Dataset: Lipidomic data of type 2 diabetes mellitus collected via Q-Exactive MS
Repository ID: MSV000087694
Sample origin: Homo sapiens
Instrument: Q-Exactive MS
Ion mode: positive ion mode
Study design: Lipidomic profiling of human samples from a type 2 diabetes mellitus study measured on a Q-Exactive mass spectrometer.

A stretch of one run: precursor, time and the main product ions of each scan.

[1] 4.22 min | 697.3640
- (638.309 15%)
- (637.305 67%)
- (582.247 8%)
- (581.243 50%)
- (526.184 5%)
- (525.181 25%)
- (469.116 8%)
- (393.086 17%)
- (337.024 31%)
- (239.047 4%)
- (147.117 12%)
- (83.050 11%)
- (61.085 5%)
- (60.082 100%)
- (59.061 40%)
- (57.071 9%)

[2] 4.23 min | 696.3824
- (637.275 12%)
- (581.217 13%)
- (525.160 7%)
- (337.015 8%)
- (60.082 88%)
- (59.061 100%)

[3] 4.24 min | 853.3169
- (660.286 5%)
- (659.288 31%)
- (617.180 28%)
- (616.177 41%)
- (614.162 9%)
- (558.168 10%)
- (557.163 16%)
- (498.150 6%)
- (217.018 100%)

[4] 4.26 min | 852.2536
- (852.252 6%)
- (659.283 4%)
- (617.181 16%)
- (616.177 100%)
- (558.168 5%)
- (557.164 41%)
- (498.148 13%)
- (217.018 12%)

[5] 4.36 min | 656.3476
- (640.326 13%)
- (639.321 100%)
- (638.310 7%)
- (616.176 19%)
- (583.256 6%)
- (433.154 53%)
- (387.193 31%)
- (377.092 20%)
- (369.182 13%)
- (331.130 63%)
- (321.028 6%)
- (275.068 10%)
- (181.026 23%)
- (175.015 36%)
- (147.020 10%)
- (117.010 27%)
- (83.050 26%)
- (57.071 8%)

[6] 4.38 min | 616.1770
- (616.176 100%)
- (558.164 6%)
- (557.164 48%)
- (499.153 3%)
- (498.150 28%)
- (195.035 4%)
- (116.968 2%)
- (61.908 2%)

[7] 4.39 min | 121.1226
- (105.070 57%)
- (104.071 46%)
- (99.074 38%)
- (93.070 100%)
- (93.045 97%)
- (92.022 80%)
- (65.039 82%)
- (61.029 45%)
- (60.053 65%)
- (60.045 96%)
- (59.050 59%)
- (57.905 36%)
- (56.050 48%)

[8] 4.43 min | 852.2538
- (852.248 5%)
- (617.182 10%)
- (616.177 100%)
- (558.164 5%)
- (557.164 40%)
- (498.149 15%)

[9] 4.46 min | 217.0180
- (217.018 100%)
- (175.112 4%)
- (168.952 4%)
- (134.991 3%)
- (130.033 5%)
- (116.968 4%)
- (107.929 3%)
- (98.097 6%)
- (92.022 13%)
- (80.948 6%)
- (66.085 3%)

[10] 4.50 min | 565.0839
- (372.056 4%)
- (371.054 71%)
- (329.008 11%)
- (310.996 6%)
- (268.950 7%)
- (195.036 100%)
- (184.856 4%)
- (133.086 5%)
- (116.968 53%)
- (89.060 12%)

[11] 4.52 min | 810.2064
- (810.206 5%)
- (617.180 16%)
- (616.177 100%)
- (558.163 5%)
- (557.164 40%)
- (498.150 11%)

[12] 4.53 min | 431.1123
- (403.358 4%)
- (237.083 97%)
- (195.036 87%)
- (134.978 5%)
- (116.968 100%)
- (95.086 5%)
- (92.024 8%)
- (81.071 5%)
- (60.082 5%)

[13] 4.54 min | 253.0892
- (195.036 53%)
- (193.003 4%)
- (168.984 18%)
- (132.963 7%)
- (126.937 5%)
- (116.968 45%)
- (108.927 27%)
- (59.061 100%)

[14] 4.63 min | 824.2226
- (824.226 5%)
- (631.196 13%)
- (630.192 100%)
- (571.179 18%)
- (557.164 20%)
- (498.150 14%)
- (70.022 4%)

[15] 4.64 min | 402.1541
- (402.153 15%)
- (375.149 9%)
- (374.147 100%)
- (241.095 16%)
- (229.095 4%)
- (216.063 4%)
- (212.068 10%)
- (173.021 8%)
- (129.019 4%)
- (108.081 4%)
- (83.061 11%)
- (70.053 14%)

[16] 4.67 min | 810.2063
- (810.207 6%)
- (617.181 15%)
- (616.177 100%)
- (558.167 5%)
- (557.164 37%)
- (498.151 11%)
- (184.073 5%)

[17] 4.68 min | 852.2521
- (852.243 5%)
- (617.178 15%)
- (616.176 100%)
- (557.164 48%)
- (498.149 16%)

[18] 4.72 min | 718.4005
- (524.371 23%)
- (184.073 100%)
- (125.000 5%)
- (86.097 12%)

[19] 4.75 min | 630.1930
- (630.192 100%)
- (572.179 3%)
- (571.182 19%)
- (558.167 5%)
- (557.163 27%)
- (543.152 2%)
- (499.156 8%)
- (498.150 30%)
- (468.713 1%)
- (351.244 1%)
- (195.036 4%)
- (119.085 1%)
- (100.113 7%)
- (92.020 5%)
- (89.061 2%)
- (73.029 2%)
- (70.022 4%)

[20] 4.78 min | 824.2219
- (824.227 5%)
- (631.196 18%)
- (630.193 100%)
- (571.179 20%)
- (557.164 21%)
- (498.149 16%)
- (184.074 5%)
- (70.022 5%)

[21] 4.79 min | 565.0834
- (547.331 4%)
- (371.054 67%)
- (329.007 9%)
- (310.997 5%)
- (268.949 6%)
- (195.036 100%)
- (133.086 6%)
- (116.968 61%)
- (89.060 14%)

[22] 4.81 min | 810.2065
- (810.195 5%)
- (617.178 13%)
- (616.177 100%)
- (557.164 41%)
- (498.150 13%)
- (184.073 14%)

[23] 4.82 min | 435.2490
- (435.250 97%)
- (417.336 6%)
- (398.276 13%)
- (397.275 49%)
- (396.272 100%)
- (389.341 5%)
- (360.324 6%)
- (170.043 6%)
- (149.024 6%)
- (95.086 5%)
- (81.071 5%)

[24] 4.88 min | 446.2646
- (446.264 100%)
- (411.291 2%)
- (410.287 31%)
- (378.262 5%)
- (170.042 9%)
- (149.023 8%)
- (92.020 2%)
- (71.086 2%)

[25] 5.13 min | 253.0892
- (195.036 42%)
- (168.984 15%)
- (132.963 8%)
- (126.937 4%)
- (116.968 44%)
- (108.927 21%)
- (59.061 100%)

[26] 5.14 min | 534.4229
- (298.347 37%)
- (237.083 100%)
- (195.036 88%)
- (152.989 4%)
- (134.979 8%)
- (116.968 83%)

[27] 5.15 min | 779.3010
- (463.156 5%)
- (300.142 6%)
- (299.139 100%)
- (298.347 6%)
- (271.143 5%)
- (195.036 23%)
- (116.968 19%)

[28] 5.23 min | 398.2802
- (398.280 44%)
- (362.303 100%)
- (217.019 5%)
- (195.036 4%)
- (132.077 12%)
- (115.076 7%)
- (109.102 5%)
- (92.021 12%)
- (69.071 4%)
- (55.055 5%)

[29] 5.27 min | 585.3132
- (300.142 5%)
- (299.139 65%)
- (195.036 100%)
- (116.968 69%)

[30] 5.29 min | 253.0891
- (195.036 50%)
- (168.984 23%)
- (132.963 9%)
- (126.937 4%)
- (116.968 51%)
- (108.927 31%)
- (59.061 100%)

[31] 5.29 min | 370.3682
- (370.368 32%)
- (329.007 10%)
- (310.997 5%)
- (296.331 14%)
- (268.950 7%)
- (195.036 100%)
- (184.856 4%)
- (118.984 5%)
- (116.968 89%)
- (58.066 18%)

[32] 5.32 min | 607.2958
- (413.267 65%)
- (217.018 100%)
- (195.036 4%)
- (92.020 11%)
- (89.060 12%)
- (59.061 10%)

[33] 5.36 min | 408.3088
- (406.293 10%)
- (362.302 11%)
- (266.173 31%)
- (250.178 100%)
- (248.163 6%)
- (222.180 7%)
- (221.175 74%)
- (206.152 10%)
- (192.136 7%)
- (178.120 10%)
- (164.105 9%)
- (150.089 9%)
- (136.073 9%)
- (122.058 6%)
- (108.043 7%)
- (95.035 6%)
- (94.027 36%)
- (81.019 91%)

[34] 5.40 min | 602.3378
- (408.309 17%)
- (406.294 14%)
- (362.303 17%)
- (266.173 39%)
- (251.181 8%)
- (250.178 100%)
- (222.180 10%)
- (221.175 99%)
- (220.167 6%)
- (217.018 94%)
- (206.152 9%)
- (184.073 7%)
- (178.120 9%)
- (164.104 9%)
- (150.089 6%)
- (122.058 6%)
- (94.027 26%)
- (81.019 74%)

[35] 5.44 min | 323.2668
- (323.267 54%)
- (283.274 34%)
- (263.235 19%)
- (240.268 82%)
- (97.102 4%)
- (92.022 8%)
- (83.086 5%)
- (83.022 100%)
- (69.071 12%)

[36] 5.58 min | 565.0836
- (371.054 67%)
- (329.007 8%)
- (310.997 5%)
- (268.949 6%)
- (195.036 100%)
- (116.968 59%)
- (89.060 8%)

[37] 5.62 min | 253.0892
- (195.036 40%)
- (168.984 22%)
- (132.963 11%)
- (116.968 49%)
- (108.927 29%)
- (59.061 100%)

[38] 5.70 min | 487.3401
- (487.334 49%)
- (322.244 7%)
- (321.240 100%)
- (303.230 5%)
- (301.213 4%)
- (265.177 7%)
- (263.162 12%)
- (247.166 5%)
- (245.151 15%)
- (209.115 9%)
- (207.100 5%)
- (191.104 4%)
- (189.089 18%)
- (100.112 8%)

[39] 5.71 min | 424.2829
- (266.152 7%)
- (237.149 32%)
- (160.031 5%)
- (159.028 100%)
- (109.102 4%)
- (96.993 11%)
- (95.086 6%)
- (81.070 4%)

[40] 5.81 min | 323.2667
- (323.268 52%)
- (283.275 17%)
- (263.235 14%)
- (240.268 56%)
- (97.102 5%)
- (92.022 17%)
- (83.086 6%)
- (83.022 100%)
- (69.071 8%)
- (62.983 5%)

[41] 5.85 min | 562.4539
- (369.428 8%)
- (368.425 100%)
- (104.107 15%)

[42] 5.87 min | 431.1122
- (297.279 10%)
- (237.083 79%)
- (195.036 94%)
- (134.979 9%)
- (116.968 100%)
- (95.086 5%)
- (60.082 9%)

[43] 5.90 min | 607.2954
- (414.268 5%)
- (413.266 60%)
- (217.018 100%)
- (195.036 4%)
- (100.113 4%)
- (95.086 4%)
- (92.022 12%)
- (89.060 9%)
- (81.071 4%)
- (59.061 9%)

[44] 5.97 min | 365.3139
- (365.314 100%)
- (284.331 3%)
- (282.247 3%)
- (265.987 2%)
- (109.964 2%)
- (89.060 5%)
- (83.086 3%)
- (83.022 5%)
- (69.071 3%)
- (58.066 4%)
- (57.071 2%)

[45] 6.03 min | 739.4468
- (739.445 75%)
- (545.416 9%)
- (544.405 6%)
- (516.273 9%)
- (515.269 100%)
- (401.223 11%)
- (339.251 19%)
- (217.018 57%)
- (114.914 7%)
- (92.023 4%)

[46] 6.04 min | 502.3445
- (502.342 15%)
- (458.289 5%)
- (457.287 59%)
- (402.226 8%)
- (401.224 100%)
- (345.161 40%)
- (289.098 17%)
- (177.091 11%)
- (133.064 9%)
- (57.071 5%)

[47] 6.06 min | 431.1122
- (237.083 77%)
- (195.036 100%)
- (134.979 7%)
- (116.968 98%)
- (92.021 9%)
- (60.082 7%)

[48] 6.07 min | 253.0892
- (195.036 44%)
- (168.984 19%)
- (132.963 7%)
- (126.937 5%)
- (116.968 45%)
- (108.927 24%)
- (59.061 100%)

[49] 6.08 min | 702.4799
- (702.472 11%)
- (195.036 9%)
- (116.968 8%)
- (92.021 7%)
- (60.082 73%)
- (59.061 100%)

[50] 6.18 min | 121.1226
- (119.083 48%)
- (106.866 52%)
- (105.070 66%)
- (93.071 58%)
- (79.055 56%)
- (65.039 66%)
- (62.936 41%)
- (61.029 73%)
- (60.053 79%)
- (60.045 100%)
- (59.050 93%)
- (53.003 68%)
- (52.909 42%)

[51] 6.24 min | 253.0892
- (195.036 44%)
- (168.984 20%)
- (132.963 8%)
- (126.937 5%)
- (116.968 43%)
- (108.927 30%)
- (59.061 100%)

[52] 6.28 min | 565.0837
- (371.054 68%)
- (329.007 10%)
- (310.996 6%)
- (268.950 8%)
- (195.036 100%)
- (116.968 59%)
- (89.060 6%)

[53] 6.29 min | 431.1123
- (392.340 8%)
- (297.278 8%)
- (237.083 75%)
- (195.036 93%)
- (174.149 19%)
- (156.138 7%)
- (134.979 8%)
- (116.968 100%)
- (90.055 17%)
- (60.082 7%)

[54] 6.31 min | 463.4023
- (404.328 6%)
- (368.353 9%)
- (336.326 8%)
- (95.086 4%)
- (60.082 100%)
- (59.061 73%)

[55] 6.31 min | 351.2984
- (351.297 63%)
- (324.151 100%)
- (291.268 16%)
- (281.132 20%)
- (280.125 5%)
- (268.300 10%)
- (266.109 5%)
- (253.113 12%)
- (212.087 12%)
- (179.098 10%)
- (150.071 12%)
- (138.072 9%)
- (133.104 12%)
- (123.024 17%)
- (109.045 13%)
- (105.071 11%)
- (83.061 9%)
- (83.022 72%)

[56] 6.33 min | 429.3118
- (429.311 25%)
- (392.340 16%)
- (391.337 56%)
- (390.334 100%)
- (377.321 4%)
- (376.319 6%)
- (165.091 10%)

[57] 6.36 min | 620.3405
- (427.314 10%)
- (426.311 84%)
- (391.337 14%)
- (390.334 100%)
- (376.317 7%)
- (217.018 7%)

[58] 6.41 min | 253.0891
- (195.036 44%)
- (168.984 20%)
- (132.963 6%)
- (126.937 6%)
- (116.968 38%)
- (108.927 29%)
- (59.061 100%)

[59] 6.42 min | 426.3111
- (426.311 44%)
- (391.336 11%)
- (390.334 100%)
- (376.319 6%)

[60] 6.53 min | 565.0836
- (371.054 67%)
- (329.007 9%)
- (310.996 6%)
- (268.950 7%)
- (195.036 100%)
- (116.968 56%)
- (89.060 6%)
